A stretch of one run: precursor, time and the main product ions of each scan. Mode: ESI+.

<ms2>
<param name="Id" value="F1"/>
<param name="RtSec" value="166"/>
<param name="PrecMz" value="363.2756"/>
<m_z>75.0265 76.0299 81.0709 84.0824 85.0296 86.0331 91.0547 95.0502 101.0210 110.0952 111.0464 121.0136 131.0864 137.0103 138.0095 138.9877 139.0227 141.0075 144.9469 145.0505 153.0076 154.0062 155.0201 155.0897 156.0220 156.9990 158.0003 171.0148 172.0143 172.9972 189.0258 197.1298 209.0425 211.9235 251.1520 361.2811</m_z>
<height>4 4 3 5 34 15 3 3 3 3 4 4 4 19 3 5 4 3 3 5 12 4 50 5 11 18 4 100 7 15 6 4 3 3 6 12</height>
</ms2>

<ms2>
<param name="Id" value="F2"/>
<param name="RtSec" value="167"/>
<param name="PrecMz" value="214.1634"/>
<m_z>75.0286 77.0057 78.9521 79.0228 80.0213 81.0703 90.9108 91.0541 93.0375 95.0154 97.0337 97.0450 99.0162 101.0432 102.0387 102.9728 108.0534 111.0504 113.0195 115.0626 117.0737 118.0344 134.0697 135.0861 149.9401 150.9420 155.1264 162.0264 163.1104 167.9532 169.9427 173.1390 175.1466 191.1498 195.1304 209.1578</m_z>
<height>8 10 5 100 5 5 6 5 24 15 6 6 6 6 9 6 5 6 5 7 14 5 5 12 20 5 6 6 5 10 5 13 6 16 6 5</height>
</ms2>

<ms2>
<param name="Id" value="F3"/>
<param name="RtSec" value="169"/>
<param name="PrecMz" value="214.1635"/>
<m_z>75.0272 77.0070 77.0435 79.0231 80.0210 81.0022 85.0481 89.9076 90.9063 93.0367 95.0183 97.0153 97.0342 99.0641 100.0642 108.9158 113.0267 113.9674 117.0764 128.0646 129.0501 131.0903 131.9303 135.0853 140.9845 144.9392 147.0833 149.9436 155.0703 161.1100 167.9514 172.0829 172.9584 191.1499 194.9480 201.9246</m_z>
<height>9 14 8 100 5 16 6 4 9 4 24 6 18 7 5 11 5 5 16 4 4 4 9 6 3 5 5 7 5 4 6 3 4 18 4 5</height>
</ms2>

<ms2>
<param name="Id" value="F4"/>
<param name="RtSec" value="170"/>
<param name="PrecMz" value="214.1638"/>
<m_z>75.0272 77.0422 79.0229 81.0718 84.9622 89.0442 90.9058 91.0565 93.0374 95.0180 96.0802 97.0320 99.0606 101.0605 103.0564 109.0698 115.0383 115.0593 117.0760 118.0757 121.1066 130.9787 131.0907 131.9357 135.0432 135.0857 135.9482 147.0873 149.9425 173.1381 191.1470 195.1263 196.2083 205.0369 205.0727 209.1589</m_z>
<height>5 5 100 4 3 3 10 3 16 15 2 17 3 4 4 4 4 4 7 2 4 4 6 3 3 6 3 3 5 8 11 3 3 3 3 3</height>
</ms2>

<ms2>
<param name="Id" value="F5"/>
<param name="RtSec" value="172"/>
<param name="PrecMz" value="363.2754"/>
<m_z>75.0268 77.0444 93.0381 121.0148 137.0110 139.0267 153.0052 154.0069 155.0201 156.0168 156.9989 157.9982 171.0156 172.0155 172.9955 173.0162 189.0240 251.1467 267.1461 363.2782</m_z>
<height>5 4 5 9 9 4 13 3 35 4 13 2 100 11 6 6 3 3 3 4</height>
</ms2>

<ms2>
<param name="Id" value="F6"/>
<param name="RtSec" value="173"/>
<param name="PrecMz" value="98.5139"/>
<m_z>84.0029 87.0074 88.9535 90.9477 93.0128 94.0113 96.0115</m_z>
<height>17 18 16 17 16 16 100</height>
</ms2>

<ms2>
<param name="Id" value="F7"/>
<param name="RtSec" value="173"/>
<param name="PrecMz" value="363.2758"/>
<m_z>91.0574 93.0399 117.0747 118.9980 120.9854 121.0164 137.0114 138.9885 139.0252 145.0644 147.0825 153.0047 155.0201 156.0201 157.0006 171.0153 172.0164 172.9949 173.0151 189.0258 195.0990 251.1515 363.2758</m_z>
<height>2 4 2 3 3 4 18 3 3 3 2 17 42 4 18 100 12 3 4 7 2 8 6</height>
</ms2>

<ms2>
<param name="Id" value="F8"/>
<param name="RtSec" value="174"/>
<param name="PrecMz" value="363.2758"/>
<m_z>75.0276 77.0446 79.0558 93.0391 121.0150 135.0852 137.0112 139.0234 153.0052 155.0202 156.0201 156.9988 157.9989 171.0157 172.0156 173.0130 189.0237 191.0044 251.1549 252.1548 267.1471 363.2756</m_z>
<height>3 2 2 3 12 2 8 7 17 38 2 11 2 100 8 8 4 3 5 2 4 5</height>
</ms2>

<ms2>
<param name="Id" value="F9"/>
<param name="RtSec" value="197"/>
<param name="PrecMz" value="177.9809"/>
<m_z>91.0559 95.0099 96.9934 117.0599 119.0518 122.0779 131.9747 133.9850 135.0865 135.9238 138.9861 143.9860 144.9422 150.1012 153.9801 159.0029</m_z>
<height>100 32 14 17 43 12 13 12 18 11 11 13 11 23 6 13</height>
</ms2>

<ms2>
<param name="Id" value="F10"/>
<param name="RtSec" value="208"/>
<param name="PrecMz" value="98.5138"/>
<m_z>84.0048 86.0092 87.0064 88.0284 90.9506 93.0108 95.0154 96.0125</m_z>
<height>16 19 71 10 40 25 15 100</height>
</ms2>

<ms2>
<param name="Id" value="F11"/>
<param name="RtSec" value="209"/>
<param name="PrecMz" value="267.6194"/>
<m_z>79.0546 81.0714 93.0737 95.0847 100.9693 105.0480 112.0526 130.9742 131.9784 132.9584 133.0631 135.9422 136.0643 136.9361 136.9901 137.0490 152.9110 155.0062 155.0257 162.9846 164.9816 170.9161 188.9257 196.0231 205.9300 206.9363 208.9837 211.9422 212.9421 213.9585 214.9392 224.9371 229.9534 237.0083 243.0687 244.9535</m_z>
<height>18 16 11 16 8 8 8 13 19 9 8 8 11 11 8 8 9 8 8 9 14 16 100 8 13 91 10 16 8 61 9 8 9 8 8 27</height>
</ms2>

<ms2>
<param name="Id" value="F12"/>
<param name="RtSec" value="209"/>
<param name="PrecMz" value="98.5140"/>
<m_z>84.0047 84.0350 87.0090 90.9491 93.0100 95.0152 96.0117</m_z>
<height>15 11 58 16 8 13 100</height>
</ms2>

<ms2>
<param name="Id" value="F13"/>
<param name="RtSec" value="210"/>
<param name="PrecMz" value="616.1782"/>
<m_z>79.0557 95.0859 102.0902 104.1052 112.1083 155.0438 181.0390 184.0761 223.0966 253.0663 259.2112 276.9884 300.8178 319.2175 338.2225 381.0443 387.1898 456.1036 458.1114 468.1087 472.1150 482.1112 483.1226 484.1237 496.1559 497.1454 498.1497 499.1518 500.1490 505.3464 541.1378 555.1682 557.1619 558.1657 559.1611 616.1774</m_z>
<height>5 6 3 3 4 4 5 10 4 5 3 4 3 4 4 3 4 3 3 4 3 8 21 4 11 40 100 26 11 4 5 7 45 26 8 39</height>
</ms2>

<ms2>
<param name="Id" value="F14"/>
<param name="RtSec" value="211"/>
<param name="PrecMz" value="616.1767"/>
<m_z>92.0583 107.0846 124.0842 125.0640 133.9693 155.0074 157.1003 160.9763 170.1164 178.0865 201.1584 224.1552 228.1123 333.1497 335.1815 360.8956 392.9244 468.0965 469.1093 482.1143 483.1259 484.1346 485.1380 496.1555 497.1432 497.5245 498.0756 498.1520 499.1529 500.1597 555.1717 556.1746 557.1642 558.1637 614.1853 616.1738</m_z>
<height>4 4 5 4 5 4 4 4 5 5 4 4 6 6 4 5 4 4 9 17 21 12 8 14 78 4 7 100 54 6 5 8 81 37 10 65</height>
</ms2>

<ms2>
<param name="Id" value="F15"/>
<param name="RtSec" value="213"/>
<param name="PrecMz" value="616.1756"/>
<m_z>81.0745 87.0448 87.0996 95.0888 98.9836 135.0002 162.9748 164.0718 184.0720 238.9124 254.9067 315.0692 331.1350 367.1525 469.0985 482.1300 483.1265 484.1343 485.1415 495.1491 496.1519 497.1435 498.1510 499.1544 500.1622 500.2630 508.1288 511.1646 515.3230 516.1602 543.1625 555.1742 557.1575 558.1678 559.1713 616.1783</m_z>
<height>4 4 4 5 3 3 3 4 4 3 3 3 3 4 3 7 11 8 6 4 9 47 100 24 3 3 4 3 4 3 3 8 47 18 3 52</height>
</ms2>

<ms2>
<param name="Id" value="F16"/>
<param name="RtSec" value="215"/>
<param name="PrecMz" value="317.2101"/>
<m_z>79.0572 80.0470 86.0999 93.0727 96.0512 105.0327 108.9580 109.0670 125.9633 131.0840 134.0894 147.1106 156.9927 161.1158 162.0273 168.0908 171.0164 173.9832 175.0061 184.0743 192.9933 202.9695 206.9386 213.1248 214.9389 216.8678 224.0665 225.0425 234.9614 248.9581 252.8524 262.8656 286.2353 293.1102 308.9438 317.2094</m_z>
<height>9 9 9 7 9 9 11 10 8 7 11 17 11 9 10 10 10 8 8 8 8 7 6 10 7 17 9 13 6 9 7 6 6 9 6 100</height>
</ms2>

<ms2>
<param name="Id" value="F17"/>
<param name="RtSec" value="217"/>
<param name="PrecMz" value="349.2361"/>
<m_z>95.0173 95.0501 111.1188 119.0855 125.0741 126.9686 130.0768 131.9880 135.1164 136.0639 143.0814 150.9560 160.9931 165.0066 174.0561 178.9885 184.9874 187.1459 188.0056 195.0629 205.0278 206.0322 206.9348 207.1348 209.9254 213.0352 213.9547 215.0506 225.0412 239.0765 250.9834 259.2310 278.8695 280.8772 291.2184 349.2340</m_z>
<height>6 6 8 5 6 5 5 5 5 13 4 5 7 4 5 5 8 7 6 6 8 6 7 7 5 6 5 4 7 10 7 4 7 6 8 100</height>
</ms2>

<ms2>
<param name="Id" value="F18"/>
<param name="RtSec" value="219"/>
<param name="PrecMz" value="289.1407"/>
<m_z>83.0419 88.9704 104.9421 107.9848 126.9965 139.0092 147.0791 154.9436 162.9667 164.9905 168.0578 169.9172 170.9176 172.9327 187.9414 188.9261 189.1464 201.9381 204.9394 205.9440 206.0975 206.9359 209.9387 213.9578 214.1912 214.9440 226.9362 233.0002 242.9322 244.9518 248.9967 253.9629 262.9673 266.9519 270.9942 286.2769</m_z>
<height>11 17 7 8 6 6 7 10 6 7 11 6 20 6 9 100 7 6 7 17 7 43 7 35 6 21 6 8 6 28 13 6 7 6 6 8</height>
</ms2>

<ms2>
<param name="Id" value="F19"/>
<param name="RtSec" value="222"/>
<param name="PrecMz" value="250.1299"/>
<m_z>75.0277 79.0232 83.0894 90.9531 97.0389 106.9799 113.9652 115.0666 131.0007 132.9945 133.9718 134.9751 142.0067 149.9845 152.9312 155.0218 168.9809 169.0365 170.9671 171.0155 172.0135 173.0134 182.9753 189.0092 189.0318 201.9842 202.9671 203.9404 205.1345 208.0231 210.9637 211.9653 212.9657 230.9480 233.9951 244.9698</m_z>
<height>14 11 11 12 11 10 23 15 12 27 26 11 19 14 13 34 13 32 14 100 18 22 10 12 19 14 60 9 11 10 18 10 11 19 15 21</height>
</ms2>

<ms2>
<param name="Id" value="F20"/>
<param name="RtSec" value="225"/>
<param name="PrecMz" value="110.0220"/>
<m_z>78.0014 79.9864 81.9396 84.0043 86.0083 86.0712 87.0064 90.9485 93.0134 95.0137 96.0110 96.0511 105.0182 106.9658</m_z>
<height>8 5 4 20 18 3 96 18 6 16 100 2 15 17</height>
</ms2>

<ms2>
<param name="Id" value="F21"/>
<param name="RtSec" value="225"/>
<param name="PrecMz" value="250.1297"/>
<m_z>89.9530 106.9763 108.9593 111.0395 113.9643 114.9856 116.9744 131.9753 133.9753 134.9763 136.0667 137.0077 147.0132 147.9659 149.9900 153.0199 155.0209 156.0199 162.9731 164.9723 169.0360 170.9466 171.0173 173.0037 173.9908 176.9415 179.0001 182.9841 183.1116 184.9565 188.9580 192.9924 193.9542 204.9453 237.1251 242.9727</m_z>
<height>8 7 23 9 14 19 16 14 22 8 6 17 12 15 7 10 43 9 9 12 27 7 100 9 8 7 7 8 12 14 12 7 9 15 8 11</height>
</ms2>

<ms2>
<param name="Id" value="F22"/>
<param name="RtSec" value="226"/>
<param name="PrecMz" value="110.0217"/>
<m_z>87.0061 90.9051 90.9498 93.0110 95.0106 96.0108 97.0127 99.9484 104.0182 105.0163 106.0169 107.0187</m_z>
<height>35 2 9 3 7 100 4 3 2 13 4 2</height>
</ms2>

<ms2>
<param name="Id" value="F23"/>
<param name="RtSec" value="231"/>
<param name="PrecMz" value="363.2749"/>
<m_z>77.0111 80.0534 93.0408 108.0804 118.9924 121.0189 121.0884 126.9277 128.9645 137.0098 139.0085 139.1320 152.0547 155.0197 156.1127 156.9992 164.0585 171.0151 172.0133 172.9929 173.0106 180.0176 188.9270 191.0251 195.0980 202.0915 237.1297 240.9338 252.9764 256.0006 275.1674 282.8570 313.9850 357.0863 359.0497 363.2791</m_z>
<height>7 7 5 6 4 6 3 4 5 16 4 7 5 24 3 8 5 100 9 3 9 5 5 4 6 6 3 5 4 4 5 5 4 3 6 3</height>
</ms2>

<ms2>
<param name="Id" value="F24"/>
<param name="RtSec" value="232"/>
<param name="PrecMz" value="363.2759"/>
<m_z>88.9762 93.0392 100.9457 107.9649 113.0263 118.9482 121.0173 130.9901 133.0267 137.0120 139.0227 141.9588 153.0043 153.9435 154.0125 155.0226 156.0229 157.0025 165.9461 166.9485 170.0365 171.0146 172.0173 173.0135 175.0084 183.9660 191.0182 196.9897 219.9629 244.9633 246.2138 267.0264 283.0968 310.2477 318.8402 363.2753</m_z>
<height>4 7 3 3 3 3 3 4 7 14 7 4 15 3 5 37 3 8 3 3 3 100 16 9 3 4 3 3 3 5 4 4 3 4 3 3</height>
</ms2>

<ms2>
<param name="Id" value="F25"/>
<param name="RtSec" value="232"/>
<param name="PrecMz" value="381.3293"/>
<m_z>79.0230 88.9699 91.0620 93.0728 95.0131 104.1080 105.0708 111.0396 112.0347 113.0162 114.0135 118.0337 129.0493 130.0473 131.0005 131.0290 132.0272 134.9715 135.9713 145.0470 147.0398 149.1640 153.0039 155.0190 167.0644 171.0131 173.1177 173.9730 179.1020 216.8985 347.2880 360.8568 363.3230 372.1648 379.0124 381.3285</m_z>
<height>6 5 7 4 4 4 4 4 6 41 7 4 100 7 6 6 4 4 4 21 4 5 4 4 4 9 5 7 4 4 5 4 7 4 3 75</height>
</ms2>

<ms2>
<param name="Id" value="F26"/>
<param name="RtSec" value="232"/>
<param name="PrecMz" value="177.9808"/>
<m_z>91.0563 92.0558 94.9005 107.9759 110.0621 116.9750 118.9668 119.0503 120.0517 132.9591 133.9515 134.0484 135.9460 136.0891 148.0751 149.9653 149.9853 152.9805 159.9493 164.9875</m_z>
<height>100 12 21 9 8 4 23 27 9 16 12 13 10 9 12 8 19 3 16 9</height>
</ms2>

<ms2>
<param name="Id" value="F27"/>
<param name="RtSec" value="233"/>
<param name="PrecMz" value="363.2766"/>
<m_z>79.0529 90.9467 97.0333 105.0748 121.0184 132.9766 137.0091 138.0109 138.9929 139.0094 139.0242 148.9592 153.0053 154.0042 155.0222 156.0192 157.0011 167.0584 171.0156 172.0168 173.0140 175.0088 187.1537 188.9259 189.0245 206.9378 222.9433 227.9525 247.0145 252.1475 261.9209 271.2115 317.9770 319.9229 361.2775 363.2750</m_z>
<height>4 5 5 5 7 4 7 4 4 4 4 5 17 8 72 11 10 6 100 5 8 6 4 7 7 6 4 4 4 5 4 4 4 4 5 16</height>
</ms2>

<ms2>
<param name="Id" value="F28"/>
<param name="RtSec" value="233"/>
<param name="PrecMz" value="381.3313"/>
<m_z>81.0723 90.9516 93.0399 95.0024 95.0182 111.0375 113.0217 113.0599 114.0163 118.0331 123.0106 127.1133 129.0504 130.0441 131.0312 133.9769 145.0440 146.9960 148.9884 155.0183 155.0602 157.0049 163.0678 171.0195 171.0535 175.0759 199.1459 217.9059 226.9545 240.0677 252.1515 260.9587 276.8763 345.2694 363.3221 381.3298</m_z>
<height>5 4 5 5 6 9 37 4 9 6 5 5 100 5 19 7 35 6 5 6 6 5 5 5 6 5 5 6 5 6 5 5 6 6 11 47</height>
</ms2>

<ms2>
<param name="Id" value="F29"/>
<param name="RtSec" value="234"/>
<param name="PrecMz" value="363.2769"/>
<m_z>77.0100 79.0552 93.0369 93.0692 106.9654 107.9342 120.9752 123.0744 133.0541 137.0109 139.0233 153.0036 154.9879 155.0186 155.1616 156.0218 157.0012 171.0157 172.0124 172.9926 173.0200 173.9952 178.9414 185.1156 200.8487 214.9875 227.0264 231.9498 244.9578 247.0212 260.1127 262.9360 267.1441 340.8934 355.1838 361.1763</m_z>
<height>3 3 4 3 3 2 3 3 4 14 6 17 3 28 3 5 4 100 4 5 5 3 3 3 3 4 2 4 3 3 3 3 7 3 7 3</height>
</ms2>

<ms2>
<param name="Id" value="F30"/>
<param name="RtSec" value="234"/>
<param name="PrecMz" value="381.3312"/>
<m_z>86.0988 90.9055 92.8984 95.0176 97.0662 98.9881 103.9754 105.0719 109.1022 113.0177 114.0242 127.0336 129.0500 130.0518 131.0241 131.0427 137.0098 145.0435 153.0016 169.0681 175.1182 177.0848 179.0051 179.0330 225.0501 229.9906 233.1568 257.1044 260.9590 268.9856 289.0356 303.9377 311.1823 332.2166 363.3243 381.3280</m_z>
<height>6 6 7 23 6 7 8 8 7 20 6 8 100 12 9 17 18 34 9 8 7 6 8 8 7 6 7 8 8 7 6 12 10 7 8 51</height>
</ms2>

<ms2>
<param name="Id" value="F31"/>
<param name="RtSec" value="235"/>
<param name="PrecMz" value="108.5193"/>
<m_z>84.0049 86.0088 87.0052 90.9065 90.9469 93.0462 95.0137 96.0126 98.0082 99.9486 100.9449 104.0226 105.0180 107.0155</m_z>
<height>25 5 72 9 44 13 55 100 23 16 15 26 29 15</height>
</ms2>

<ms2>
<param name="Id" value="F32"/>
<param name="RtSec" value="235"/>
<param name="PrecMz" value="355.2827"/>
<m_z>81.0720 91.9471 92.8667 95.0898 101.0817 107.0842 133.1037 135.1171 148.9936 164.9865 181.1663 183.0779 184.1140 194.2076 197.9601 205.9397 206.9381 207.0328 217.0993 221.0112 230.1268 239.0983 240.9620 247.0583 252.9619 282.2812 287.0672 293.2455 305.1030 309.3095 324.3303 336.3060 337.2767 351.0482 353.1816 355.2842</m_z>
<height>9 6 4 8 4 6 5 8 6 5 4 6 4 6 4 8 4 6 5 4 4 4 4 4 5 7 5 4 7 4 7 4 4 4 5 100</height>
</ms2>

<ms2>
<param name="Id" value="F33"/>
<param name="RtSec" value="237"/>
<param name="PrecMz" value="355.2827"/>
<m_z>75.0044 81.0727 82.0747 86.0977 91.0543 93.0716 95.0885 95.9442 107.0530 108.0458 119.0531 121.0967 124.1260 128.9645 134.9773 134.9989 143.0221 155.0052 165.9988 189.1199 190.0638 193.8880 196.9298 209.0797 210.0250 225.0451 227.9632 229.1027 234.9377 235.8647 239.0602 249.9719 287.9189 318.9761 351.1314 355.2826</m_z>
<height>13 15 12 9 9 9 12 8 10 8 12 14 10 11 15 12 13 12 17 8 9 15 8 9 12 8 9 9 8 8 13 10 11 10 11 100</height>
</ms2>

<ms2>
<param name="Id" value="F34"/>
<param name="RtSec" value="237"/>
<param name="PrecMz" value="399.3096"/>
<m_z>91.0560 100.9688 109.0995 125.0990 137.0224 140.9926 150.9432 151.0113 151.0768 166.9772 170.0353 170.9124 176.1418 181.9652 190.0050 199.0294 203.8798 205.1951 235.0634 238.9781 242.0180 244.9545 244.9796 279.0470 280.8804 282.3210 291.7289 295.0534 298.1343 300.2577 322.0694 355.0996 366.6853 380.8287 397.2283 399.3081</m_z>
<height>7 6 5 7 9 9 6 9 10 9 6 8 10 4 7 7 6 11 6 6 8 5 5 8 6 7 12 12 12 4 7 7 4 7 4 100</height>
</ms2>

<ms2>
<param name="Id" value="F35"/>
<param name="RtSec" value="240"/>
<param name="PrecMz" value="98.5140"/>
<m_z>84.0035 86.0077 87.0065 88.9554 89.9527 90.0240 90.9492 95.0128 96.0120</m_z>
<height>15 12 100 13 14 4 22 7 90</height>
</ms2>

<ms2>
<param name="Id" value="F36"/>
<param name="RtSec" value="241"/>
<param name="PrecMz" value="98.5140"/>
<m_z>84.0065 84.0843 85.0020 87.0046 87.0360 88.9534 90.9497 96.0109</m_z>
<height>26 3 8 24 8 8 67 100</height>
</ms2>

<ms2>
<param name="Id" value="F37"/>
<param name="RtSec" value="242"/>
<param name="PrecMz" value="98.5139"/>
<m_z>78.0011 85.0144 87.0055 89.9534 90.9488 92.9542 95.0139 96.0096 97.0125</m_z>
<height>16 13 67 13 42 7 18 100 17</height>
</ms2>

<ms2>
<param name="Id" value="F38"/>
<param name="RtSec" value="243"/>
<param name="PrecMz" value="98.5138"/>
<m_z>78.0050 84.0025 86.0087 86.0392 87.0063 90.9497 94.9494 96.0106 97.0102</m_z>
<height>13 22 11 6 81 59 6 100 8</height>
</ms2>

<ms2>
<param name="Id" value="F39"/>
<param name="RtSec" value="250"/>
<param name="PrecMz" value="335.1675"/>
<m_z>82.9571 83.0492 91.0558 95.0880 108.9623 113.9787 129.9894 131.0027 131.9900 134.9906 138.9886 140.9873 146.9920 148.9915 149.0143 150.9735 154.9149 155.0027 159.0009 164.9998 167.0005 167.0518 168.9903 173.0264 178.9938 187.0164 189.0088 199.0033 201.9893 213.0364 215.0571 227.2029 255.0739 331.1345 333.1487 335.1653</m_z>
<height>35 36 100 50 48 41 26 62 45 33 26 52 24 27 55 36 25 47 30 29 37 35 22 37 35 25 26 34 46 38 27 52 29 46 22 67</height>
</ms2>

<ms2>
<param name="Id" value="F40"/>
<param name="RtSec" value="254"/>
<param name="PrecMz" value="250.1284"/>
<m_z>90.9486 93.0379 95.0213 113.9648 116.9699 130.9979 131.9740 132.0004 132.9978 153.0031 154.0041 155.0213 156.0215 157.0011 158.0068 162.9737 164.9680 166.9427 166.9828 169.0349 171.0154 173.0131 173.0287 174.9515 182.9764 184.9569 186.9394 189.0263 199.0028 202.9681 203.9770 211.9712 212.9739 224.9691 228.9597 244.9611</m_z>
<height>23 20 9 35 14 13 10 18 24 13 12 29 15 9 12 9 11 10 20 9 100 12 14 9 9 29 8 9 9 57 10 11 12 10 9 17</height>
</ms2>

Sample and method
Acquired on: maXis
This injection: run type: pooled QC
Title: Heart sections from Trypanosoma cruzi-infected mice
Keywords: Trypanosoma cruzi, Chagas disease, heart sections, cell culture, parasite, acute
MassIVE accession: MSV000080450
